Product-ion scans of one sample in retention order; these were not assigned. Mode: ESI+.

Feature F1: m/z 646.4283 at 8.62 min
# 30-100%
337.1056 / 646.4337
# 5-30%
644.4615 / 643.9507 / 206.1373 / 643.4225 / 233.1696 / 99.0797 / 157.1225 / 644.5092

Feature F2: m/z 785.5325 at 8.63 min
# 30-100%
785.5340
# 5-30%
783.5588 / 117.0914 / 783.0652 / 621.4175 / 273.1854 / 302.2084 / 563.3879 / 737.5048 / 447.2966

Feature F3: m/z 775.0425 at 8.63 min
# 30-100%
117.0904 / 175.1334 / 215.1453 / 115.0769 / 273.1888 / 302.2131 / 233.1730 / 621.4161 / 447.2914 / 244.1669

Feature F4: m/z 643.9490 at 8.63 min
# 30-100%
643.9431 / 640.3984 / 640.9160 / 337.1091 / 157.1222 / 641.4127 / 206.1439 / 641.9125 / 611.9042 / 477.3575

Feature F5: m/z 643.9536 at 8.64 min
# 30-100%
643.9539 / 641.4393 / 640.9075 / 640.4023 / 206.1452 / 157.1204 / 89.0572 / 337.1030 / 99.0812 / 175.1348

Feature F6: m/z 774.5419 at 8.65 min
# 30-100%
175.1321 / 771.5181 / 186.1252 / 117.0906 / 772.0134 / 215.1462 / 273.1878 / 244.1671 / 101.0978 / 563.3808

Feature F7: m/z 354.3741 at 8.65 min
# 30-100%
354.3769
# 5-30%
310.3132 / 121.1037 / 219.1345 / 144.1474 / 233.0766 / 291.8602 / 313.3128 / 173.0933 / 346.8226

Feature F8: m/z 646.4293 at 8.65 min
# 30-100%
646.4280 / 337.1023
# 5-30%
643.9538 / 644.4481 / 157.1210
# 0-5%
87.0437 / 337.0573 / 215.1568 / 177.1192 / 264.1938

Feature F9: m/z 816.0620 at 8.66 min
# 30-100%
816.0618
# 5-30%
813.5766 / 813.0831 / 814.0963 / 117.0908 / 814.5416 / 87.0442 / 157.1243 / 737.4957 / 175.1353

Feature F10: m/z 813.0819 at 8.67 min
# 30-100%
813.0779 / 809.4515
# 5-30%
244.1696 / 117.0911 / 811.0939 / 186.1245 / 746.4478 / 435.8479 / 727.9780 / 302.2094

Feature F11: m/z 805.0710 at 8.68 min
# 30-100%
117.0913 / 175.1319
# 5-30%
186.1251 / 273.1976 / 233.1752 / 795.5424 / 291.2180 / 244.1699 / 101.0955 / 215.1495

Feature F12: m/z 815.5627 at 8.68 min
# 30-100%
815.5610
# 5-30%
813.0878 / 813.5845 / 117.0925 / 81.0306
# 0-5%
583.3974 / 175.1322 / 337.1051 / 273.1898 / 795.5419

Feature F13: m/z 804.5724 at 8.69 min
# 30-100%
175.1342 / 117.0921 / 233.1727 / 215.1421 / 244.1695 / 291.2178 / 186.1219 / 302.2149
# 5-30%
563.3752 / 118.0963

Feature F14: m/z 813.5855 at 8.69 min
# 30-100%
813.5839 / 117.0906 / 175.1325
# 5-30%
621.4156 / 811.6266 / 215.1487 / 186.1249 / 389.2484 / 337.1104 / 810.5753

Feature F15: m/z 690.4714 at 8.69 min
# 30-100%
690.4709
# 5-30%
688.4989 / 157.1198 / 688.0069 / 687.4761 / 159.1407 / 87.0428 / 200.1210 / 293.7068 / 687.1262

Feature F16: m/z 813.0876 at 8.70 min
# 30-100%
813.0877
# 5-30%
117.0882 / 811.0985 / 244.1651 / 175.1321 / 727.4655 / 737.4910 / 331.2282 / 186.1241 / 273.1842

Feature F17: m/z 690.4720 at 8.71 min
# 30-100%
690.4771
# 5-30%
688.4895 / 206.1386 / 688.0009 / 235.1581 / 157.1217 / 293.2039 / 233.1683 / 317.9163 / 687.4837

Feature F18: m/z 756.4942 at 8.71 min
# 30-100%
756.4959 / 754.0149 / 754.5172
# 5-30%
87.0443 / 337.1064 / 200.1197
# 0-5%
229.1390 / 203.1279 / 184.0733 / 115.0779

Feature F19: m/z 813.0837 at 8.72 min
# 30-100%
813.0798
# 5-30%
117.0899 / 215.1440 / 505.3311 / 175.1309 / 244.1693 / 679.4547 / 331.2188 / 805.0717 / 447.2943

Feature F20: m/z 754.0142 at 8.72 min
# 30-100%
754.0167 / 87.0440
# 5-30%
337.1079 / 733.4808 / 733.9969 / 200.1203 / 751.5333 / 81.0316 / 752.0315 / 704.4682

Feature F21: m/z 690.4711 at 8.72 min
# 30-100%
690.4732
# 5-30%
687.9958 / 688.4866 / 157.1206 / 81.0318
# 0-5%
87.0440 / 175.1373 / 215.1493 / 337.0958 / 338.1093

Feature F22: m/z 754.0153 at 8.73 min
# 30-100%
87.0436 / 754.0137 / 752.0532 / 337.1058 / 733.9935 / 733.4858
# 5-30%
229.1469 / 751.5241 / 359.2041 / 200.1179

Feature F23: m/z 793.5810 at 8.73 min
# 30-100%
175.1303 / 117.0917 / 233.1788 / 262.1936 / 204.1550
# 5-30%
407.3028 / 349.2583 / 291.2178 / 320.7372 / 195.1435

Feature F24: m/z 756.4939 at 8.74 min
# 30-100%
756.4944
# 5-30%
754.0181 / 754.5195 / 87.0438
# 0-5%
733.4897 / 203.1272 / 337.1082 / 733.9914 / 229.1397 / 258.1654

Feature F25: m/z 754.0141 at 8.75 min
# 30-100%
754.0183 / 87.0436
# 5-30%
337.1075 / 751.5385 / 733.4913 / 752.0493 / 734.0004 / 88.0464 / 229.1461 / 341.1905

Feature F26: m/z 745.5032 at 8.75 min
# 30-100%
87.0441
# 5-30%
200.1227 / 117.0898 / 233.1732 / 203.1272 / 145.0852 / 229.1404 / 175.1336 / 81.0289 / 742.4722

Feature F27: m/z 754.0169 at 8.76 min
# 30-100%
754.0179 / 87.0439
# 5-30%
733.4938 / 751.5253 / 203.1255 / 734.0056 / 337.0982 / 750.5031 / 145.0891 / 117.0921

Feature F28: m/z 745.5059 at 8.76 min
# 30-100%
87.0436
# 5-30%
175.1383 / 203.1232 / 258.1652 / 200.1174 / 337.1133 / 81.0306 / 244.1617 / 742.5892 / 743.5429

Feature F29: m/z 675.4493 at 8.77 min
# 30-100%
365.1377 / 675.4522 / 337.1044
# 5-30%
673.4637 / 672.9698 / 338.1027 / 117.0925 / 157.1201 / 215.0901 / 87.0420

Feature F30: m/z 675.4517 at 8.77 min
# 30-100%
675.4479 / 365.1348 / 337.1072
# 5-30%
673.4643 / 672.9722 / 99.0814 / 87.0431 / 81.0312 / 235.1623 / 672.5174

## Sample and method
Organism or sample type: Homo sapiens
Mass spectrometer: maXis
Material: feces
Data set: Danone fermentation study
Tags: fecal, fermentation, fermented foods
